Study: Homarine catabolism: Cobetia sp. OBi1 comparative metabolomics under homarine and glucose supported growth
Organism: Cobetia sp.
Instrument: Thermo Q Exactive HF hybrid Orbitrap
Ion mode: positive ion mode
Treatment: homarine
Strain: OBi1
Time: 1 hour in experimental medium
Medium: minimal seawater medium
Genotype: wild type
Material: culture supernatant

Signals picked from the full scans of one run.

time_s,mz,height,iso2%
469,151.036,3.2e5,-
469,128.071,3.0e5,-
469,112.040,3.3e5,-
470,146.081,2.7e5,-
471,212.103,5.7e5,-
471,100.076,3.5e5,-
472,154.050,1.8e7,1
472,140.034,3.5e6,1
472,135.056,6.5e5,-
472,112.040,5.3e5,-
473,163.050,5.1e5,-
473,164.092,3.7e5,-
474,190.050,1.2e6,-
474,94.046,3.7e5,-
474,208.116,2.7e5,-
476,124.087,3.7e5,-
477,88.076,1.1e6,-
477,191.090,2.7e5,-
480,239.139,2.6e5,-
481,190.108,7.2e5,-
481,155.155,4.2e5,-
481,157.061,3.6e5,-
481,86.061,2.7e5,-
484,139.050,9.7e5,-
487,94.046,3.6e5,-
488,181.061,4.1e5,-
491,94.046,3.7e5,-
491,177.055,2.9e5,-
494,140.034,2.6e6,1
494,61.040,3.9e5,-
497,171.113,9.2e5,-
498,230.049,1.2e6,-
501,200.112,6.0e5,-
501,154.057,3.9e5,-
502,138.028,2.2e5,-
503,154.050,3.2e6,-
503,94.046,4.0e5,-
503,114.092,2.2e5,-
504,155.054,1.9e7,-
504,110.061,6.4e5,-
504,126.137,4.6e5,-
504,80.050,3.0e5,-
505,177.036,1.2e6,-
506,124.087,3.5e5,-
507,127.051,5.4e6,1
507,81.045,7.2e5,-
507,80.132,3.6e5,-
507,128.054,3.1e5,-
507,108.081,3.0e5,-
510,61.040,3.7e5,-
510,118.087,2.1e5,-
511,94.046,4.1e5,-
513,126.137,2.2e6,-
513,80.132,8.1e5,-
515,80.050,2.8e5,-
517,360.180,3.0e5,-
518,94.046,4.2e5,-
518,95.025,2.9e5,-
518,113.035,2.3e5,-
519,97.992,2.3e5,-
521,122.082,3.3e6,10
523,130.087,2.4e5,-
525,237.936,2.7e5,-
525,139.050,2.1e5,-
527,94.046,4.2e5,-
528,130.159,5.3e5,-
529,182.033,2.6e5,46
530,112.040,1.3e7,-
532,125.038,3.2e5,-
536,86.061,2.4e5,-
537,113.108,2.7e5,-
539,124.087,3.2e5,-
542,121.102,4.3e5,-
543,116.071,3.1e5,-
543,122.109,1.7e6,-
544,77.110,5.9e5,-
544,94.046,4.5e5,-
545,123.115,7.3e6,-
545,189.950,4.3e5,100
546,194.118,5.3e5,-
548,94.046,4.5e5,-
548,97.992,2.9e5,-
552,72.082,2.3e5,-
555,130.050,3.1e5,-
557,94.046,4.6e5,-
558,144.066,3.8e6,1
558,115.087,3.1e5,-
558,173.092,2.1e5,-
559,161.092,1.2e7,1
559,130.050,4.2e5,-
559,84.045,3.0e5,-
560,95.069,3.1e5,-
560,72.082,2.4e5,-
562,107.050,3.1e5,-
562,152.046,2.9e5,-
563,169.072,3.0e6,4
563,97.077,2.5e5,-
564,97.992,3.2e5,-
564,191.054,2.8e5,-
567,104.071,2.8e6,-
567,107.050,4.2e5,-
567,124.087,3.2e5,-
567,86.061,2.7e5,-
570,143.082,2.1e7,-
570,97.077,3.4e5,-
571,94.046,5.0e5,-
574,106.087,1.8e6,-
574,97.077,3.0e5,-
574,89.035,4.1e5,-
576,61.040,3.1e5,-
578,255.101,2.2e5,-
579,95.069,2.5e5,-
581,377.077,2.3e5,-
586,86.061,2.4e5,-
587,94.046,5.2e5,-
587,219.134,3.9e5,-
589,97.992,3.5e5,-
592,162.076,1.1e7,1
592,98.061,1.2e6,-
592,144.066,1.1e6,-
592,116.071,4.3e5,-
593,124.087,3.2e5,-
594,124.042,4.4e5,-
595,94.046,5.3e5,-
598,86.061,2.4e5,-
610,94.046,5.1e5,-
610,124.087,3.0e5,-
618,130.047,8.8e5,5
619,124.087,2.8e5,-
620,94.046,4.9e5,-
624,94.046,5.6e5,-
624,124.087,2.7e5,-
624,60.058,2.1e5,-
632,94.046,5.3e5,-
637,140.034,7.8e5,-
637,124.040,3.9e5,-
639,135.056,3.4e5,-
639,112.040,3.2e5,-
642,309.041,4.4e5,-
642,61.040,2.9e5,-
642,95.069,2.4e5,-
644,111.069,1.4e6,-
645,110.061,4.6e5,-
646,157.074,4.5e6,-
650,93.074,3.8e6,-
651,61.040,3.1e5,-
653,100.076,2.4e5,-
658,94.046,5.9e5,-
661,94.046,5.4e5,-
662,60.045,2.8e5,-
663,159.077,8.4e6,1
663,110.061,4.7e5,-
672,353.056,2.2e6,2
674,297.160,6.4e5,-
674,94.046,6.1e5,-
678,94.046,5.7e5,-
685,60.058,2.5e5,-
691,94.046,6.3e5,-
694,94.046,5.8e5,-
694,124.087,2.9e5,-
695,130.050,2.2e5,-
697,148.061,1.1e6,-
700,94.046,6.2e5,-
700,60.058,2.8e5,-
703,122.082,3.2e5,-
704,367.095,2.5e6,-
704,124.087,2.5e5,-
704,100.076,2.2e5,-
706,62.061,8.7e5,-
708,346.010,3.5e5,-
709,124.087,2.6e5,-
714,94.046,5.5e5,-
714,201.033,2.5e5,6
717,82.014,3.1e5,-
719,60.058,2.7e5,-
720,122.007,2.2e5,-
722,61.040,2.9e5,-
723,94.046,6.3e5,-
732,94.046,6.1e5,-
734,227.082,2.8e5,13
736,173.031,3.1e5,-
740,130.159,2.9e5,-
744,130.159,2.6e5,-
747,372.191,1.1e6,-
747,377.146,5.1e5,-
747,418.160,2.8e5,13
747,124.087,2.6e5,-
748,94.046,6.2e5,-
753,60.058,2.8e5,-
757,94.046,6.6e5,-
757,60.058,2.7e5,-
763,100.076,2.3e5,-
764,72.082,2.3e5,-
766,124.087,2.4e5,-
769,110.061,4.7e5,-
771,100.076,2.2e5,-
772,60.058,3.1e5,-
776,60.045,3.5e5,-
777,61.040,3.2e5,-
778,94.046,6.5e5,-
780,124.087,2.6e5,-
794,75.101,2.2e5,-
795,94.046,6.4e5,-
795,197.009,2.2e5,-
798,74.097,5.0e6,-
799,181.031,4.6e5,-
799,64.017,2.3e5,-
811,110.061,4.3e5,-
811,130.159,2.5e5,-
813,348.050,9.6e5,-
814,319.107,2.2e6,4
814,60.065,9.8e5,-
814,60.058,3.2e5,-
816,307.024,2.3e5,18
816,349.053,2.2e5,-
823,60.045,3.9e5,-
824,124.087,2.4e5,-
828,61.040,3.3e5,-
831,124.087,2.3e5,-
832,60.058,2.7e5,-
834,60.045,4.2e5,-
836,110.061,3.8e5,-
844,130.159,2.3e5,-
845,94.046,6.8e5,-
849,61.040,3.5e5,-
849,60.058,3.1e5,-
850,110.061,3.7e5,-
851,221.008,3.1e5,-
851,218.975,2.2e5,-
852,244.024,1.9e6,17
852,133.028,1.3e6,-
852,248.022,4.4e5,-
852,276.965,3.8e5,21
852,260.002,3.7e5,-
852,465.927,3.6e5,36
852,391.959,3.6e5,23
853,317.992,3.0e5,22
853,202.997,1.1e6,-
854,250.988,2.0e6,-
854,215.081,6.1e5,-
860,100.113,1.1e6,-
862,297.160,3.9e5,5
869,82.014,3.6e5,-
870,119.040,2.3e5,-
870,100.076,2.3e5,-
892,130.159,2.3e5,-
903,61.040,3.2e5,-
908,119.040,2.6e5,-
916,138.055,9.6e7,-
916,164.067,7.6e6,-
916,196.108,3.6e6,-
916,125.038,1.2e6,-
916,60.045,5.3e5,-
916,139.052,4.2e5,-
916,64.017,2.5e5,-
916,96.045,2.3e5,-
920,94.046,6.6e5,-
924,115.087,2.3e5,-
927,60.058,2.9e5,-
938,60.045,4.5e5,-
942,112.062,2.6e5,-
943,114.092,2.1e5,-
946,60.045,4.9e5,-
953,82.014,2.2e5,-
958,60.045,4.8e5,-
963,138.055,1.5e8,-
963,94.066,4.6e6,-
963,196.108,2.4e6,-
963,82.014,7.3e5,-
963,96.045,5.7e5,-
963,139.052,5.5e5,-
963,391.285,3.3e5,-
983,94.046,6.2e5,-
983,119.040,2.6e5,-
989,60.045,5.4e5,-
996,138.055,3.8e6,-
997,60.045,5.7e5,-
999,447.348,4.3e5,-
1003,104.071,2.9e5,-
1006,391.285,3.8e5,-
1026,94.046,6.4e5,-
1036,119.040,2.6e5,-
1038,138.055,9.8e6,-
1038,391.285,1.5e6,-
1041,60.045,5.6e5,-
1042,62.061,4.0e5,-
1048,100.076,2.3e5,-
1049,60.045,6.0e5,-
1049,62.061,4.2e5,-
1049,114.092,2.2e5,-
1055,94.046,5.7e5,-
1055,60.058,2.6e5,-
1056,138.055,6.1e6,-
1056,104.071,2.9e5,-
1061,391.285,3.0e6,-
1065,60.045,5.6e5,-
1074,391.285,2.2e6,5
1074,447.347,1.6e6,4
1074,419.316,4.0e5,-
1074,405.300,3.5e5,-
1074,394.353,3.4e5,-
1074,449.338,2.7e5,-
1074,380.337,2.4e5,-
1074,505.401,2.1e5,-
1075,94.046,6.2e5,-
1080,62.061,3.8e5,-
1081,60.045,5.7e5,-
1089,94.046,6.2e5,-
1090,60.045,5.7e5,-
1091,391.285,8.2e5,5
1091,122.007,2.4e5,-
1092,447.348,6.4e5,-
1100,62.061,3.5e5,-
1100,64.017,2.2e5,-
1106,138.055,8.2e6,-
1106,391.285,7.0e5,-
1106,447.347,4.5e5,-
1106,122.007,2.4e5,-
1109,60.045,6.2e5,-
1120,60.045,6.8e5,-
1122,139.018,1.8e6,-
1129,391.285,1.7e6,-
1129,447.347,1.3e6,-
1130,94.046,6.0e5,-
1133,62.061,3.5e5,-
1144,114.092,2.2e5,-
1147,180.045,5.8e5,-
1147,62.061,3.7e5,-
1151,114.092,2.3e5,-
1153,122.007,2.4e5,-
1160,94.046,5.8e5,-
1160,92.038,2.9e5,-
1166,62.061,3.8e5,-
1167,391.285,1.6e6,-
1169,64.017,2.3e5,-
1171,119.040,2.1e5,-
1172,138.055,1.7e6,-
1173,391.285,2.1e6,-
1174,94.046,5.9e5,-
1177,62.061,3.3e5,-
1177,100.076,2.1e5,-
1180,391.285,2.0e6,-
1181,94.046,5.6e5,-
1184,62.061,4.0e5,-
1185,100.088,2.2e5,-
1189,94.046,6.0e5,-
1201,391.285,1.3e6,-
1201,447.348,8.7e5,-
1201,419.316,2.2e5,-
1202,94.046,6.0e5,-
1209,94.046,6.2e5,-
1211,114.092,2.4e5,-
1211,64.017,2.2e5,-
1214,122.007,2.8e5,-
1214,92.038,2.6e5,-
1215,62.061,3.7e5,-
1221,119.040,2.3e5,-
1223,62.061,3.7e5,-
1225,94.046,6.4e5,-
1226,100.088,2.2e5,-
1229,391.285,5.3e5,-
1237,391.285,1.6e6,-
1243,391.285,7.3e5,-
1248,62.061,3.6e5,-
1249,94.046,5.8e5,-
1252,62.061,3.8e5,-
1257,104.071,3.1e5,-
1257,60.065,2.6e5,-
1259,100.076,2.2e5,-
1260,61.040,5.8e5,-
1269,114.092,2.6e5,-
1274,391.285,6.3e5,-
1277,114.092,2.8e5,-
1284,122.007,2.6e5,-
1287,92.038,2.4e5,-
1288,62.061,3.8e5,-
1293,391.285,3.9e5,-
1297,228.069,3.3e5,-
1297,122.007,2.7e5,-
1301,97.992,9.6e5,-
1301,62.061,3.6e5,-
1303,447.348,2.1e5,-
1306,391.285,4.0e5,-
1307,141.051,1.6e6,-
1307,124.042,9.5e5,-
1310,123.041,7.7e6,-
1314,214.090,8.8e6,4
1314,118.066,1.3e6,-
1314,141.001,2.6e5,-
1314,166.046,2.4e5,-
1315,158.027,4.9e5,-
1315,82.014,4.6e5,-
1316,92.038,2.4e5,-
1318,100.076,2.7e5,-
